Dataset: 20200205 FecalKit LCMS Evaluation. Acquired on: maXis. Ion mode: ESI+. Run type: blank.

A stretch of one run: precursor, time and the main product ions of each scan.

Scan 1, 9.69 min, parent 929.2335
MAJOR [above 20% of base peak]: 929.2324 | MODERATE [5-20%]: 149.0254,225.0228,266.9801,281.0374,342.0035,355.0608,356.0625,357.0570,359.0186,371.0933,372.0894,373.0905,374.0932,429.0878,445.1141,446.1199,447.1125,519.1379,926.2846 | MINOR [below 5%]: 117.9330,222.0675,223.0387,268.9832,297.0646,301.0448,360.0188,430.0827,431.0899,448.1298,521.1279,755.6846,891.2329,924.3362,926.8237,927.3054

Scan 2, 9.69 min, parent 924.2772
MAJOR [above 20% of base peak]: 207.0122,223.0489,225.0265,266.9849,281.0416,284.9946,299.0463,355.0584,357.0586,359.0219,371.0906,372.0960,373.0831,429.0825,445.1131 | MODERATE [5-20%]: 147.0392,149.0233,167.0358,179.1307,209.0105,223.0757,265.1339,267.9825,283.0151,300.0655,341.0108,342.0072,356.0543,431.0868,447.1231,519.1330,798.7736,921.1613,921.5016,921.5491,921.8333

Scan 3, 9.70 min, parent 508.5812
MAJOR [above 20% of base peak]: 508.5808 | MODERATE [5-20%]: 506.5584 | MINOR [below 5%]: 137.0313,137.0719,163.0497,173.0631,184.8724,191.0130,205.1025,207.0505,209.0645,213.1318,221.0496,243.0557,247.1221,249.0936,255.2833,279.1069,282.2774,285.1347,285.3155,294.1733,324.1375,339.2447,342.0938,350.2323,367.8109,379.1920,407.1718,444.3644,471.2950,505.3294,505.3720,506.3132,506.3890,506.4781

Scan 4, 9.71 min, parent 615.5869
MAJOR [above 20% of base peak]: 613.3375,615.5787 | MODERATE [5-20%]: 123.0177,178.9844,205.0214,221.1547,227.9061,253.1241,283.0883,295.1389,338.1154,341.0203,583.8134,613.5522 | MINOR [below 5%]: 109.0705,149.1057,150.0678,177.0787,181.0261,181.0725,211.0781,217.0844,219.0915,252.0470,305.1581,308.2880,309.1617,327.9956,347.2057,357.1781,367.3112,382.1147,511.2465,545.3815,583.3179,613.4658

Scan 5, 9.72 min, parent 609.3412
MAJOR [above 20% of base peak]: 609.3393 | MODERATE [5-20%]: 607.3232 | MINOR [below 5%]: 97.0364,136.9924,139.0658,177.0714,186.2109,191.1551,193.0668,197.0419,205.0690,263.9779,273.1076,277.1984,283.2487,305.1604,309.1549,323.1295,327.1270,333.0926,361.3209,371.0928,375.2349,383.2557,431.2719,441.1964,548.3406,553.2239,591.6398,592.3307,593.3691,606.3779,606.4748,606.5222,607.4326,607.5252

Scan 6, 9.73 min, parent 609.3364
MAJOR [above 20% of base peak]: 609.3396 | MODERATE [5-20%]: 607.3274 | MINOR [below 5%]: 107.0592,113.0287,115.0512,123.0181,164.9969,178.0784,181.0617,191.1226,209.0578,211.0844,233.0947,249.0961,273.1298,275.1155,277.1294,279.1458,281.1767,283.2528,296.1132,306.1610,307.1389,323.1399,347.1702,363.1772,365.1530,377.3050,479.8418,505.2389,525.2745,605.5812,606.3276,606.3959,607.3776,607.6293

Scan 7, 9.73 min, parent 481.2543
MAJOR [above 20% of base peak]: 237.0952,256.2900,479.2332,479.2983,481.2573 | MODERATE [5-20%]: 113.9362,121.0366,123.0147,136.0241,163.0495,165.1100,179.0482,189.0762,191.0459,197.0625,223.0755,223.1211,229.2596,235.0801,235.1143,255.1093,257.2905,261.1374,265.1360,297.1147,307.1850,333.1132,335.1726,348.1314,353.1818,379.1317,406.2562,422.2665,438.9503,463.2168,478.2501

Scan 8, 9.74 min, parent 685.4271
MAJOR [above 20% of base peak]: 152.9815,407.2957,685.4368 | MODERATE [5-20%]: 118.9727,120.9888,136.9843,137.9890,138.9806,154.9949,170.9931,181.0683,189.0597,319.2009,389.2854,391.2988,408.3007,409.2894,473.3884,649.5825,650.5773,667.5812,668.5910,682.3434,682.4905,682.5966,683.2985,683.3477,683.5595,683.6326 | MINOR [below 5%]: 327.1340,397.2833,398.2845,415.3057,422.2202,681.9397,683.5032

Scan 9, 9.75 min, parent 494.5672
MAJOR [above 20% of base peak]: 494.5635 | MODERATE [5-20%]: 123.0137,307.1368 | MINOR [below 5%]: 95.0240,124.9983,132.9599,139.0760,157.0451,163.1226,235.0823,239.1100,247.1210,249.1341,262.1325,267.1072,269.1164,270.2988,271.3011,275.1914,277.1234,283.1006,289.0820,291.2990,305.1150,327.0863,367.1591,396.2383,415.2704,423.2460,431.2283,433.2495,435.2341,443.2522,492.2477,492.3332,492.5463

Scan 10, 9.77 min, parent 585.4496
MAJOR [above 20% of base peak]: 583.2853,583.3305,585.4532 | MODERATE [5-20%]: 113.0447,123.0163,124.0667,164.0579,177.1123,207.0811,209.0616,210.0708,221.0937,241.0482,253.0898,257.1404,280.2955,291.2619,295.1424,309.1435,311.1754,317.1614,320.2614,339.1213,341.1110,355.1300,360.1726,369.1980,422.3525,425.2130,472.3120,515.2171,565.3772,571.8248,582.2917,582.3269,583.2337

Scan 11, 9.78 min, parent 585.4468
MAJOR [above 20% of base peak]: 209.0629,583.3063,585.4487 | MODERATE [5-20%]: 99.0188,123.0537,153.0254,153.0662,163.0537,173.0584,177.1088,181.0647,195.0764,204.9717,207.1230,217.0990,223.1190,227.0480,245.0998,251.1051,283.2498,296.1149,311.1576,334.2390,337.1512,343.1563,350.1636,363.2058,367.1630,368.2119,449.2038,473.2444,529.1287,529.8877,561.4659,582.3282,582.3891

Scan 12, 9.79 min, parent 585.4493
MAJOR [above 20% of base peak]: 583.2568,585.4503 | MODERATE [5-20%]: 80.9165,121.0409,123.0182,124.9932,126.0758,166.0341,167.0487,177.0724,209.0605,235.1119,237.0290,253.0856,311.1361,329.1395,335.1732,418.9767,469.2053,529.4460,544.5598,582.3185,582.5632,582.8196,583.3303,583.3649,583.9160 | MINOR [below 5%]: 93.0398,194.1053,197.0425,205.0677,294.1225,335.1320,343.2444,381.1783,511.4268
